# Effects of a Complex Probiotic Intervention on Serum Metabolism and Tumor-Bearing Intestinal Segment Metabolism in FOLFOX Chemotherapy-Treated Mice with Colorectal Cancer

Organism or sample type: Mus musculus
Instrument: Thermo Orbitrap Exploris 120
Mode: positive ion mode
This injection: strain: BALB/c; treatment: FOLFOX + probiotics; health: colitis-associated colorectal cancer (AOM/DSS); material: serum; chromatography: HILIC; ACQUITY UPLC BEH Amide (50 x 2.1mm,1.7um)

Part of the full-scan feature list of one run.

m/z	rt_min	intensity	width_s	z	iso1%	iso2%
1043.741	3.46	1.3e5	3	-	-	-
1054.730	3.46	1.3e5	3	-	-	-
217.105	3.46	1.3e5	6	-	-	-
250.892	3.46	1.3e5	14	-	-	-
855.766	3.46	1.2e5	4	-	-	-
966.799	3.46	1.2e5	3	-	-	-
798.831	3.46	1.2e5	3	-	-	-
813.775	3.46	1.1e5	4	-	-	-
509.844	3.46	1.1e5	3	-	-	-
85.028	3.46	1.1e5	3	-	-	-
160.133	3.46	1.1e5	3	-	-	-
885.792	3.46	1.1e5	3	-	-	-
1085.733	3.46	1.0e5	3	-	-	-
1180.704	3.46	8.9e4	3	-	-	-
332.895	3.46	8.5e4	11	-	-	-
359.888	3.47	3.2e5	8	-	-	-
118.061	3.47	2.8e5	5	-	-	-
465.852	3.47	1.6e5	10	-	-	-
356.856	3.47	1.4e5	11	-	-	-
571.816	3.47	1.1e5	3	-	-	-
1044.239	3.47	6.6e4	3	-	-	-
342.191	3.48	2.5e5	3	-	-	-
290.884	3.48	1.9e5	13	-	-	-
396.848	3.48	8.3e4	11	-	-	-
686.202	3.48	6.1e4	6	-	-	-
125.082	3.49	1.9e5	26	-	-	-
173.078	3.49	5.8e4	7	-	-	-
184.920	3.49	5.6e4	12	-	-	-
208.156	3.49	5.1e4	15	-	-	-
281.233	3.49	5.1e4	15	-	-	-
482.405	3.49	5.0e4	15	-	-	-
99.055	3.51	2.1e6	7	1	5	-
146.092	3.51	1.6e6	4	1	5	-
130.097	3.51	6.3e5	19	1	5	-
204.123	3.51	2.6e5	15	-	-	-
75.055	3.51	1.2e5	11	-	-	-
76.076	3.51	1.0e5	16	-	-	-
198.124	3.51	1.0e5	17	-	-	-
170.033	3.51	1.0e5	5	-	-	-
132.070	3.51	9.9e4	5	-	-	-
